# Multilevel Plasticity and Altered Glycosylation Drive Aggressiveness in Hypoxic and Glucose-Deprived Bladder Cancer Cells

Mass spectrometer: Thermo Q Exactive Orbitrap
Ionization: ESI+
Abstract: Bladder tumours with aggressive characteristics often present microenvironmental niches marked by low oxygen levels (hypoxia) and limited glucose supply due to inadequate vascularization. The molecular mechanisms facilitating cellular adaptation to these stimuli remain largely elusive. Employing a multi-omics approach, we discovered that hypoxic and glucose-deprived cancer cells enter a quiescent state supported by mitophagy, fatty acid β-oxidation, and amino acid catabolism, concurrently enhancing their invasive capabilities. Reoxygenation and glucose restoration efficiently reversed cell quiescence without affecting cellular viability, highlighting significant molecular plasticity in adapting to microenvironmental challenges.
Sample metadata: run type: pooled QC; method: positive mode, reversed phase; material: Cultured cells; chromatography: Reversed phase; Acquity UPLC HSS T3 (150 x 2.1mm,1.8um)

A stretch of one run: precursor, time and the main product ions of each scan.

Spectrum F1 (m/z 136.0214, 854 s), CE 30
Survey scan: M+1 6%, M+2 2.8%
Product m/z Rel. Int.
=======================
109.011     1
136.022     100

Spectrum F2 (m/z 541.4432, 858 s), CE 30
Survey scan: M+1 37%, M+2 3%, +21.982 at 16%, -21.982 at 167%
Product m/z Rel. Int.
=======================
55.055      38
57.071      46
67.055      43
69.071      67
71.086      26
81.071      93
83.086      49
93.071      32
95.086      100
97.102      33
107.086     37
109.102     63
111.117     12
121.102     27
123.117     28
135.117     22
189.074     16
541.441     69

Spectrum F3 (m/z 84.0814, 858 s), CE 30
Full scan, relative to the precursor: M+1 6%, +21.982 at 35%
Product m/z Rel. Int.
=======================
55.784      80
80.278      100

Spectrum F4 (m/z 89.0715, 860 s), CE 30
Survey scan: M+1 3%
Product m/z Rel. Int.
=======================
72.045      100
89.072      7

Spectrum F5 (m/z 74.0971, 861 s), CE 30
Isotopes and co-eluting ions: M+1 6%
Product m/z Rel. Int.
=======================
74.061      21
74.097      100

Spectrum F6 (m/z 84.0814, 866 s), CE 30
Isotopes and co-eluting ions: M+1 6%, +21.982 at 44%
Product m/z Rel. Int.
=======================
52.728      98
53.179      100
56.203      94
58.266      85
62.463      95
68.186      92
73.692      97

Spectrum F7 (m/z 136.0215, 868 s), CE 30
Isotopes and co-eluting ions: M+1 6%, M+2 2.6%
Product m/z Rel. Int.
=======================
109.011     2
136.022     100

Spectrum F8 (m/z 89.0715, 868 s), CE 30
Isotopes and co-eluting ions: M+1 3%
Product m/z Rel. Int.
=======================
72.045      100
89.072      7

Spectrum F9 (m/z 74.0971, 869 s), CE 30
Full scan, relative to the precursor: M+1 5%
Product m/z Rel. Int.
=======================
74.061      20
74.097      100

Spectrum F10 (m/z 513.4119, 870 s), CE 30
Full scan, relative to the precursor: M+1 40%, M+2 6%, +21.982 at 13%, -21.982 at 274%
Product m/z Rel. Int.
=======================
55.055      29
57.071      44
67.055      46
69.071      62
71.086      16
81.070      93
83.086      42
93.070      29
95.086      100
97.102      17
107.086     16
109.101     67
119.086     17
121.101     41
135.117     30
149.133     16
175.058     29
513.408     83

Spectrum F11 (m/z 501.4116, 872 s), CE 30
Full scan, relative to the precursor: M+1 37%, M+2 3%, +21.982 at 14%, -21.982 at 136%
Product m/z Rel. Int.
=======================
55.055      23
57.071      37
67.055      33
69.071      60
81.071      91
83.086      42
93.070      36
95.086      82
97.102      31
107.086     32
109.102     44
119.086     24
121.101     31
123.117     25
135.117     28
161.042     23
175.058     26
501.411     100

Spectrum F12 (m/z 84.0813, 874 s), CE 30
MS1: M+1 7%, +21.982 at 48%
Product m/z Rel. Int.
=======================
52.333      87
53.137      86
53.536      93
54.440      76
57.706      97
60.624      96
71.338      100

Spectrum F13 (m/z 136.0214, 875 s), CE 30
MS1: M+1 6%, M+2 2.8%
Product m/z Rel. Int.
=======================
109.011     3
136.022     100

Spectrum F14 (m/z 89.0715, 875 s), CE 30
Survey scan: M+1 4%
Product m/z Rel. Int.
=======================
72.045      100
89.072      8

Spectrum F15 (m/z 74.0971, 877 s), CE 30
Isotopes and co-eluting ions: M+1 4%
Product m/z Rel. Int.
=======================
74.061      21
74.097      100
74.113      1

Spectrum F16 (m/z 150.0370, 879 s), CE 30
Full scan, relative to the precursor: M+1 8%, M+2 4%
Product m/z Rel. Int.
=======================
109.011     10
150.037     100

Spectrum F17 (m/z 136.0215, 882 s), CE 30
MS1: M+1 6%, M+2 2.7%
Product m/z Rel. Int.
=======================
109.011     2
136.022     100

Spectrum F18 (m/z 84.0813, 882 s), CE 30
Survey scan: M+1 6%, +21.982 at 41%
Product m/z Rel. Int.
=======================
66.358      100
67.624      88

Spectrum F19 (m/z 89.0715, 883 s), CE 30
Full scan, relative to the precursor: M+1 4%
Product m/z Rel. Int.
=======================
72.045      100
89.071      8

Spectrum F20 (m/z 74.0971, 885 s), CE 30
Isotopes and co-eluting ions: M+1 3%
Product m/z Rel. Int.
=======================
74.061      19
74.097      100

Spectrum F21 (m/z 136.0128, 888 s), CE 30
Product m/z Rel. Int.
=======================
109.011     100

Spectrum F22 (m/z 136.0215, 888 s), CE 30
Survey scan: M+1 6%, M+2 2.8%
Product m/z Rel. Int.
=======================
109.011     1
136.022     100

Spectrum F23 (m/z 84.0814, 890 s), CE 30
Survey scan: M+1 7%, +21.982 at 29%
Product m/z Rel. Int.
=======================
52.877      69
55.103      91
60.149      85
65.377      83
82.560      100

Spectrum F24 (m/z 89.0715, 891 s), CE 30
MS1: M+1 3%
Product m/z Rel. Int.
=======================
72.045      100
89.072      8

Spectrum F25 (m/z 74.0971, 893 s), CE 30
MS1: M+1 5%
Product m/z Rel. Int.
=======================
57.085      1
74.097      100

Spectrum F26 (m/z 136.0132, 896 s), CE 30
Product m/z Rel. Int.
=======================
109.011     100

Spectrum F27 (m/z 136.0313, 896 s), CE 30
Product m/z Rel. Int.
=======================
109.011     100

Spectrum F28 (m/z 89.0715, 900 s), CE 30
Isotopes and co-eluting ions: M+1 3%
Product m/z Rel. Int.
=======================
72.045      100
89.072      7

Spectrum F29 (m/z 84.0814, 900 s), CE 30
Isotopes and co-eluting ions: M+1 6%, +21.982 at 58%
Product m/z Rel. Int.
=======================
56.291      70
61.629      77
61.950      100
77.742      86
78.360      89

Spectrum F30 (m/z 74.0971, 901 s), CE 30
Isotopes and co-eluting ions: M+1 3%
Product m/z Rel. Int.
=======================
74.061      20
74.097      100
